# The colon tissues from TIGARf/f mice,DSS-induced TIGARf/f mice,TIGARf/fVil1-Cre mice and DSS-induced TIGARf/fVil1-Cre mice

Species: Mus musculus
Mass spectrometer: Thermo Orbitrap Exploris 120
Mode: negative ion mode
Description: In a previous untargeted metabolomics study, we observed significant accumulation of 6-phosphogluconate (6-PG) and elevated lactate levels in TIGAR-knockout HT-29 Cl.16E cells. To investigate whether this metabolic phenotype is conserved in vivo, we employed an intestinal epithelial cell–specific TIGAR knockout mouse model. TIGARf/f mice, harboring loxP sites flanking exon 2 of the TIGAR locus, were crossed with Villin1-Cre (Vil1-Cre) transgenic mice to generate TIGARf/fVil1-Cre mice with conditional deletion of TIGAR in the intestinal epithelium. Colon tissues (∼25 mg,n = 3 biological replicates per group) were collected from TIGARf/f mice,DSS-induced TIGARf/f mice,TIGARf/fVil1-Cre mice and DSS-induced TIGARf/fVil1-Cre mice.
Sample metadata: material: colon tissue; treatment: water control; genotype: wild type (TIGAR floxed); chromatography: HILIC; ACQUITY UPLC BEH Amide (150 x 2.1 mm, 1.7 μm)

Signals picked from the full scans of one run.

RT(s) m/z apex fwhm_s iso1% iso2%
272 139.9846 2.9e5 2 - -
272 79.9572 2.9e5 3 - -
272 130.8887 2.4e5 1 - -
272 232.9650 2.4e5 2 - -
272 284.7750 1.6e5 2 - -
272 206.9746 1.5e5 2 - -
272 150.8867 1.5e5 2 - -
272 286.7721 1.3e5 1 - -
272 80.9652 1.2e5 4 - -
272 247.9221 1.2e5 1 - -
272 266.7779 1.1e5 1 - -
272 181.0003 1.1e5 4 - -
272 161.8422 6.8e5 5 - -
272 262.7839 4.6e5 2 - -
272 96.9220 3.1e5 1 - -
272 260.7868 2.9e5 2 - -
272 264.7810 2.9e5 2 - -
272 210.8422 2.4e5 2 - -
272 176.8432 1.9e5 5 - -
272 177.9031 1.5e5 2 - -
272 108.9020 1.5e5 4 - -
272 152.8837 1.4e5 1 - -
272 208.8453 1.3e5 2 - -
272 203.0819 1.3e5 3 - -
272 204.8253 1.2e5 1 - -
272 159.9055 8.7e5 4 - -
272 194.9058 6.1e5 4 - -
272 159.8452 5.9e5 5 - -
272 180.8598 4.7e5 5 - -
272 177.8600 3.0e5 4 - -
272 198.9076 2.5e5 3 - -
272 179.8606 1.9e5 4 - -
272 178.8432 1.7e5 4 - -
272 151.0262 1.4e5 2 - -
273 116.9286 4.3e5 5 - -
273 208.9346 2.2e5 3 - -
273 129.0193 1.4e5 5 - -
273 128.8922 8.8e5 3 13 -
273 132.8864 3.7e5 4 - -
273 238.9128 1.3e5 5 - -
